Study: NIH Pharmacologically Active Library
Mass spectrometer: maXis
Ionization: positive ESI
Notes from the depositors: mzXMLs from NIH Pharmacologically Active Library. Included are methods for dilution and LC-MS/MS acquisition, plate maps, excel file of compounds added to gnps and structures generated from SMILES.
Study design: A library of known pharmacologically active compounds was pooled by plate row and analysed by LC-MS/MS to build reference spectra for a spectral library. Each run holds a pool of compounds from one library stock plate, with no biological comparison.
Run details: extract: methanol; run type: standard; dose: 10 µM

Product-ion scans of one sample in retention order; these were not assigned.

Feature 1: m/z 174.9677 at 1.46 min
m/z:
92.8976; 106.9887; 132.0795; 138.9500; 139.9525; 156.9564; 156.9851; 174.9695
rel. int.:
29; 33; 43; 35; 39; 100; 24; 34

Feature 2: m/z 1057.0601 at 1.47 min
m/z:
136.0703; 563.9528; 695.7706; 753.6378; 768.0768; 868.8331; 873.0271; 885.6340; 902.5718; 907.9796; 943.9911; 944.9688; 945.0676; 946.0127
rel. int.:
62; 19; 25; 16; 18; 22; 21; 20; 17; 20; 100; 31; 22; 29

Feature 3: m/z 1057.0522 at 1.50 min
m/z:
136.0719; 207.7623; 281.0515; 287.2078; 633.7560; 655.6982; 786.6955; 848.3516; 859.5013; 881.2037; 943.9910; 944.1263; 944.9996; 945.8517
rel. int.:
92; 25; 25; 31; 20; 35; 21; 20; 22; 22; 100; 23; 65; 20

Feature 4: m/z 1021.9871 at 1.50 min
m/z:
100.9997; 126.1030; 199.0959; 359.0804; 408.8471; 618.6440; 763.7092; 833.9951; 866.9574; 893.0126; 921.9780; 938.3618; 944.0233
rel. int.:
42; 26; 41; 5; 22; 10; 29; 25; 23; 17; 16; 26; 100

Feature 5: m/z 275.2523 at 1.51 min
m/z:
158.0119; 162.0936; 165.9042; 183.1239; 185.9738; 194.9527; 199.0930; 200.9566; 204.7637; 216.9358; 217.9396; 234.9550; 235.9537; 238.1048
rel. int.:
40; 41; 33; 46; 45; 53; 46; 29; 32; 51; 36; 100; 40; 41

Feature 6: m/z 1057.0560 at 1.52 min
m/z:
136.0718; 154.0810; 232.9091; 421.2423; 599.8038; 713.8365; 752.0158; 849.1396; 880.9371; 923.0307; 941.6625; 944.0031; 945.0044; 945.2634
rel. int.:
100; 18; 19; 31; 21; 27; 25; 21; 32; 16; 19; 81; 16; 18

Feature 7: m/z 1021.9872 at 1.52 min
m/z:
100.1134; 520.8195; 529.0095; 544.6516; 642.7555; 670.5149; 676.8899; 695.9859; 742.6245; 784.8370; 819.2876; 943.9885; 945.0045; 945.0554
rel. int.:
55; 39; 27; 20; 33; 39; 20; 25; 38; 29; 29; 100; 77; 45

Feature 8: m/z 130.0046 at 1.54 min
m/z:
62.0570
rel. int.:
100

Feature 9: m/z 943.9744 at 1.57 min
m/z:
71.9075; 403.4481; 453.3442; 493.3388; 494.7633; 498.4803; 512.6758; 587.1972; 727.7087; 764.6665; 783.4274; 823.1039; 940.2405; 943.9777
rel. int.:
26; 30; 30; 27; 24; 33; 27; 50; 27; 26; 26; 29; 35; 100

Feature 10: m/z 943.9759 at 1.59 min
m/z:
133.9780; 298.8629; 315.2008; 398.6566; 403.9076; 529.7742; 573.0834; 657.7072; 694.7524; 733.6425; 759.7259; 800.6062; 830.0616; 943.9828
rel. int.:
36; 24; 43; 23; 39; 29; 25; 29; 24; 24; 37; 32; 32; 100

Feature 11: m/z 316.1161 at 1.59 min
m/z:
106.0458; 107.0423; 108.0847; 119.0889; 121.0978; 142.0323; 143.0136; 154.0150; 179.0722; 197.0831; 245.9008; 260.0549; 261.0558; 316.1158
rel. int.:
50; 58; 48; 54; 59; 70; 49; 100; 50; 86; 48; 60; 54; 81

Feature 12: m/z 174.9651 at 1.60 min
m/z:
104.9439; 106.9558; 106.9929; 138.9533; 156.9600; 174.9667
rel. int.:
13; 60; 46; 100; 53; 32

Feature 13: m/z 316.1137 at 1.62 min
m/z:
87.8758; 105.0438; 105.0622; 116.0073; 121.0583; 126.0134; 145.1014; 154.0154; 163.1111; 166.9258; 217.0351; 239.0944; 260.0603; 261.0492
rel. int.:
36; 41; 37; 35; 40; 52; 39; 55; 37; 39; 35; 40; 100; 39

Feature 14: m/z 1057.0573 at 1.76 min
m/z:
114.1073; 136.0652; 646.7076; 650.3013; 714.4482; 732.5540; 789.9977; 807.0508; 858.4683; 887.7974; 943.9963; 945.0014; 945.9883; 977.9062
rel. int.:
38; 68; 22; 26; 38; 26; 26; 27; 28; 26; 100; 46; 31; 38

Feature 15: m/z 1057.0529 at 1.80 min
m/z:
74.0602; 136.0746; 140.0707; 365.1401; 489.7949; 691.6711; 716.4286; 767.5638; 833.6324; 838.9912; 869.5431; 943.9852; 945.0175; 945.9611
rel. int.:
19; 39; 23; 14; 16; 14; 14; 18; 14; 14; 14; 100; 23; 17

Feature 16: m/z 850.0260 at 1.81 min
m/z:
194.1808; 376.1527; 489.7861; 490.5349; 513.8344; 569.7007; 693.9919; 731.7515; 807.9837; 807.9917; 808.0180; 809.0171; 809.9653; 820.5984
rel. int.:
42; 51; 47; 62; 47; 46; 42; 42; 41; 41; 87; 100; 43; 40

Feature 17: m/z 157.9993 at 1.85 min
m/z:
97.9583; 100.9295; 106.9660; 115.9794; 116.9331; 116.9676; 128.9370; 133.9756; 134.9780
rel. int.:
54; 60; 69; 83; 50; 61; 58; 100; 39

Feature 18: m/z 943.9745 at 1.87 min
m/z:
107.9688; 133.9778; 164.9183; 246.0004; 448.4028; 455.1632; 498.7949; 628.2542; 631.0360; 685.4186; 694.7778; 789.9855; 888.0037; 902.0326
rel. int.:
75; 32; 83; 24; 100; 36; 59; 47; 85; 69; 56; 41; 69; 69

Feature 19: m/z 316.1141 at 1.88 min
m/z:
105.0458; 126.0044; 135.0813; 135.0999; 148.1259; 154.0101; 164.1116; 197.0864; 209.9451; 210.0922; 214.0392; 215.0428; 247.0567; 260.0557
rel. int.:
42; 40; 42; 50; 41; 40; 51; 50; 47; 52; 43; 72; 40; 100

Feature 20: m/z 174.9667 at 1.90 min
m/z:
86.9993; 108.0785; 116.9805; 120.9576; 130.9655; 138.9461; 156.9627; 157.9592; 157.9767
rel. int.:
32; 30; 29; 25; 27; 100; 27; 23; 12

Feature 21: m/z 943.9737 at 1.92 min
m/z:
334.0547; 334.8882; 656.7427; 662.7651; 687.6775; 708.8993; 725.6639; 758.6674; 778.6985; 785.3611; 798.6475; 890.3965; 902.0096; 932.4439
rel. int.:
59; 80; 95; 100; 51; 67; 51; 62; 80; 87; 44; 56; 51; 49

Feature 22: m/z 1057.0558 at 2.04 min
m/z:
125.1615; 132.9846; 136.0717; 138.1593; 302.3414; 310.9781; 359.6536; 446.7106; 829.1329; 858.4098; 911.6296; 943.9973; 944.2722; 944.9883
rel. int.:
35; 23; 77; 25; 27; 36; 26; 27; 43; 24; 24; 100; 25; 23

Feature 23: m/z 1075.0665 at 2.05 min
m/z:
154.0513; 154.0940; 154.1205; 156.1061; 189.0425; 340.8663; 360.8172; 392.8322; 520.8740; 707.9088; 746.6381; 775.0759; 817.5849; 855.5780
rel. int.:
47; 100; 29; 46; 41; 43; 27; 29; 38; 37; 33; 32; 25; 16

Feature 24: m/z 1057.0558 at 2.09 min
m/z:
117.1140; 130.0742; 130.8403; 136.0746; 523.8535; 526.1656; 654.8109; 688.8104; 692.8334; 755.6987; 789.9973; 802.7474; 943.9931; 944.9898
rel. int.:
15; 16; 22; 30; 12; 13; 12; 15; 18; 12; 13; 16; 100; 34

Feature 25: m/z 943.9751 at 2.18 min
m/z:
460.4698; 474.8455; 476.9557; 480.4919; 498.5063; 498.8663; 554.7120; 569.7621; 628.7734; 675.2437; 677.9980; 690.6868; 902.0182; 943.9891
rel. int.:
38; 41; 43; 59; 49; 36; 31; 32; 35; 73; 45; 39; 38; 100

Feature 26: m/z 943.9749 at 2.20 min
m/z:
132.9892; 226.9365; 238.0586; 278.1757; 350.9461; 428.8254; 525.7277; 528.7349; 554.7313; 582.9073; 631.8922; 668.5733; 714.9218; 769.9921
rel. int.:
100; 63; 62; 63; 89; 87; 96; 83; 46; 56; 52; 62; 50; 81

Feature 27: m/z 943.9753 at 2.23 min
m/z:
259.0593; 353.3101; 523.0929; 554.8528; 562.7856; 567.1096; 592.9452; 599.9205; 621.9397; 744.6595; 745.7734; 867.0618; 885.5624; 887.1743
rel. int.:
100; 60; 96; 81; 87; 58; 77; 65; 67; 54; 60; 67; 62; 60

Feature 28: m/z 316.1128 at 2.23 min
m/z:
98.9953; 107.0484; 119.0867; 121.0671; 126.0090; 141.0197; 166.0809; 218.0392; 238.1199; 256.2638; 258.0703; 262.0439; 263.0695; 279.8445
rel. int.:
41; 62; 41; 100; 37; 41; 36; 40; 36; 43; 44; 42; 48; 38

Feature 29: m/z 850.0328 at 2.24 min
m/z:
107.9709; 267.9929; 391.9371; 413.2654; 502.0099; 514.7188; 675.9630; 678.7291; 695.4815; 807.9978; 808.0438; 808.2042; 809.0112; 809.9819
rel. int.:
39; 30; 41; 30; 23; 31; 25; 31; 33; 100; 33; 28; 27; 26

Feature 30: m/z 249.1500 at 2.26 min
m/z:
136.0757; 156.9726; 176.1374; 185.9056; 210.9355
rel. int.:
100; 17; 47; 33; 28
